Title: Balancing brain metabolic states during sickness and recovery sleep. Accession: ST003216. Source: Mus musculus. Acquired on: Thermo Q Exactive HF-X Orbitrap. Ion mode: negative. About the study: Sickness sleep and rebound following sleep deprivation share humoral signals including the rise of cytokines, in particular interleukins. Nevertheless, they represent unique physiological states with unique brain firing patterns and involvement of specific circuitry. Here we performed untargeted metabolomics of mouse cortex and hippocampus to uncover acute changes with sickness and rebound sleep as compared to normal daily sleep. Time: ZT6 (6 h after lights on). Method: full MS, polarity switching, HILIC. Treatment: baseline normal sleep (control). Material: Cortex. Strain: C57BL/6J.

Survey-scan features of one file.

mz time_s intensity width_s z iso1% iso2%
296.8947 971 5.4e5 9 - - -
504.7565 971 5.2e5 6 - - -
570.7283 971 5.0e5 5 - - -
586.7022 971 4.8e5 5 - - -
384.8161 971 3.6e5 5 - - -
478.7709 971 3.1e5 5 - - -
342.8253 972 3.2e6 7 1 3 19
162.9475 972 2.7e6 6 - - -
234.8945 972 1.8e6 9 - - -
73.0294 972 1.7e6 24 - - -
464.7635 972 1.3e6 6 - - -
194.9079 972 1.1e6 9 - - -
304.8695 972 8.0e5 7 - - -
356.8327 972 5.0e5 7 - - -
252.9050 972 4.3e5 9 - - -
412.7992 972 3.7e5 6 - - -
466.7612 972 3.5e5 6 - - -
520.7304 972 3.3e5 6 - - -
320.8434 974 1.5e6 8 - - -
398.7918 974 1.5e6 7 - - -
290.8609 974 1.3e6 8 - - -
480.7376 974 1.1e6 7 - - -
282.8875 974 4.8e5 9 - - -
602.6762 974 4.3e5 5 - - -
174.9520 974 4.1e5 11 - - -
482.7354 974 4.1e5 6 - - -
400.7899 974 3.8e5 7 - - -
494.7450 974 3.2e5 7 - - -
116.9624 974 2.9e5 8 - - -
138.0196 975 3.3e6 6 - - -
358.7993 975 2.9e6 10 - - -
360.7975 975 9.3e5 9 - - -
416.7639 975 5.6e5 10 - - -
428.7729 975 4.9e5 20 - - -
420.7997 975 4.9e5 8 - - -
536.7042 975 4.2e5 7 - - -
183.9652 975 3.5e5 15 - - -
618.6501 975 3.5e5 5 - - -
116.9489 975 3.2e5 9 - - -
580.6947 975 2.8e5 7 - - -
260.9056 976 2.9e6 12 1 5 14
414.7658 976 1.6e6 10 - - -
216.9158 976 1.2e6 12 - - -
89.0244 976 1.0e6 56 - - -
498.7095 976 4.8e5 10 - - -
552.6785 976 4.1e5 10 - - -
596.6684 976 3.8e5 10 - - -
252.8665 976 3.6e5 21 - - -
458.7558 976 3.4e5 11 - - -
336.8175 977 2.7e6 11 1 4 31
250.8684 977 2.4e6 19 - - -
496.7117 977 1.2e6 10 - - -
298.8614 977 1.1e6 11 - - -
156.9135 977 1.1e6 12 - - -
177.9313 977 1.0e6 12 - - -
436.7735 977 8.2e5 11 - - -
74.9678 977 5.2e5 12 - - -
172.9259 977 4.6e5 10 - - -
634.6244 977 3.8e5 9 - - -
612.6421 977 2.8e5 12 - - -
374.7732 978 3.1e6 11 1 4 35
94.9903 978 2.6e6 19 - - -
430.7396 978 1.6e6 11 - - -
432.7377 978 6.1e5 11 - - -
119.0015 978 6.0e5 15 - - -
514.6833 978 5.5e5 10 - - -
398.8177 978 4.8e5 10 - - -
474.7296 978 4.1e5 11 - - -
210.8819 978 3.7e5 11 - - -
240.8573 978 3.3e5 10 - - -
308.8330 978 3.2e5 16 - - -
650.5984 978 2.9e5 8 - - -
312.8688 979 1.1e6 19 - - -
512.6854 979 1.1e6 10 - - -
254.8717 979 4.5e5 11 - - -
160.9458 979 2.8e5 8 - - -
350.8246 980 8.0e5 17 - - -
444.7471 980 4.9e5 14 - - -
564.6488 980 3.4e5 12 - - -
306.8348 981 1.4e6 17 - - -
171.1391 981 1.3e6 17 - - -
214.9107 981 9.8e5 21 - - -
450.7812 981 4.0e5 15 - - -
488.7370 981 3.7e5 15 - - -
526.6929 984 4.8e5 14 - - -
510.7189 985 3.9e5 18 - - -
388.7806 986 9.5e5 16 - - -
78.9589 987 2.4e6 9 - - -
502.7444 987 6.8e5 10 - - -
540.7003 987 3.4e5 7 - - -
128.0352 988 2.4e6 24 - - -
372.8066 988 5.3e5 23 - - -
524.7262 988 4.4e5 7 - - -
464.7882 989 1.4e6 8 1 5 16
486.7704 989 8.3e5 7 - - -
174.9520 989 5.9e5 11 - - -
700.6911 989 3.4e5 8 - - -
334.8508 989 3.4e5 10 - - -
412.7992 989 2.8e5 8 - - -
456.8014 989 2.7e5 7 - - -
426.8322 991 1.4e6 10 - - -
662.7350 991 3.8e5 8 - - -
252.9050 991 3.0e5 14 - - -
234.8945 992 1.4e6 12 - - -
448.8145 992 1.4e6 9 - - -
624.7788 992 5.7e5 10 - - -
602.7970 992 5.6e5 10 - - -
274.8870 992 5.6e5 12 - - -
470.7963 992 4.6e5 9 - - -
640.7529 992 3.7e5 9 - - -
684.7172 992 3.2e5 7 - - -
101.0607 993 3.8e6 18 - - -
138.0196 993 3.6e6 8 - - -
388.8765 993 1.5e6 24 - - -
410.8584 993 1.5e6 21 - - -
96.9695 993 1.4e6 35 - - -
646.7612 993 3.8e5 10 - - -
296.8947 993 3.6e5 18 - - -
91.0220 994 4.4e6 17 - - -
115.0764 994 4.4e6 17 - - -
121.0294 994 3.7e6 17 - - -
87.0451 994 2.9e6 21 - - -
219.1754 994 2.6e6 17 - - -
112.0515 994 1.3e6 56 - - -
432.8403 994 7.7e5 14 - - -
586.8228 995 9.4e5 29 - - -
176.9607 996 1.3e6 15 - - -
174.9745 996 6.8e5 5 - - -
115.0763 997 4.3e6 15 - - -
73.0294 997 1.8e6 8 - - -
564.8406 997 9.3e5 60 - - -
608.8050 997 4.2e5 23 - - -
106.0410 997 4.0e5 5 - - -
138.0196 998 3.4e6 6 - - -
174.9521 998 1.0e6 12 - - -
592.8307 998 2.9e5 29 - - -
174.9601 1000 8.5e5 21 - - -
101.0607 1001 4.1e6 11 - - -
94.9903 1001 2.6e6 23 - - -
121.0294 1002 3.9e6 10 - - -
87.0451 1002 3.1e6 49 - - -
129.0920 1002 2.3e6 21 - - -
394.8843 1002 1.2e6 46 - - -
218.9205 1002 4.7e5 33 - - -
236.9310 1002 3.9e5 32 - - -
219.1753 1003 2.6e6 11 - - -
191.0197 1003 4.9e5 153 - - -
416.8664 1003 3.2e5 29 - - -
93.0345 1005 3.7e6 11 - - -
78.9590 1005 3.3e6 29 - - -
138.0195 1006 3.6e6 15 - - -
174.9519 1006 9.5e5 12 - - -
570.8486 1006 8.8e5 51 - - -
372.9024 1007 3.7e6 109 - - -
84.0090 1007 1.6e6 27 - - -
176.9606 1007 1.5e6 14 - - -
174.9610 1007 9.4e5 50 - - -
143.1076 1009 2.9e6 15 - - -
101.0243 1009 5.9e5 115 - - -
156.9616 1009 2.7e5 53 - - -
121.0294 1012 3.8e6 8 - - -
746.8143 1012 3.2e5 56 - - -
548.8666 1013 2.7e6 133 1 5 -
174.9378 1013 8.3e5 30 - - -
156.9423 1013 2.8e5 20 - - -
115.0763 1014 4.4e6 10 - - -
73.0294 1014 1.8e6 18 - - -
174.9752 1014 8.1e5 25 - - -
174.9529 1015 1.0e6 12 - - -
143.1076 1016 3.0e6 9 - - -
128.0352 1016 2.7e6 15 - - -
212.9125 1016 1.9e6 9 - - -
176.9606 1016 1.4e6 8 - - -
89.0244 1016 1.0e6 16 - - -
101.0607 1018 4.0e6 12 - - -
121.0294 1019 3.7e6 7 - - -
138.0196 1020 3.5e6 5 - - -
94.9806 1023 4.2e6 8 - - -
121.0294 1024 3.7e6 6 - - -
78.9590 1026 3.4e6 15 - - -
143.1076 1026 2.8e6 8 - - -
128.0352 1026 2.4e6 6 - - -
174.9520 1026 1.1e6 26 - - -
93.0345 1028 3.8e6 23 - - -
129.0920 1028 2.3e6 14 - - -
112.0517 1028 1.1e6 8 - - -
156.9424 1028 3.1e5 30 - - -
214.9366 1029 8.1e5 90 - - -
94.9902 1031 2.5e6 11 - - -
174.9523 1031 1.0e6 24 - - -
101.0607 1032 4.1e6 24 - - -
219.1753 1032 2.7e6 14 - - -
138.0195 1033 3.6e6 14 - - -
143.1076 1033 2.8e6 6 - - -
128.0352 1033 2.5e6 8 - - -
158.9502 1033 3.8e5 153 - - -
84.0090 1035 1.6e6 15 1 5 -
93.0345 1036 3.8e6 14 - - -
96.9695 1036 1.6e6 12 - - -
156.9426 1036 2.9e5 38 - - -
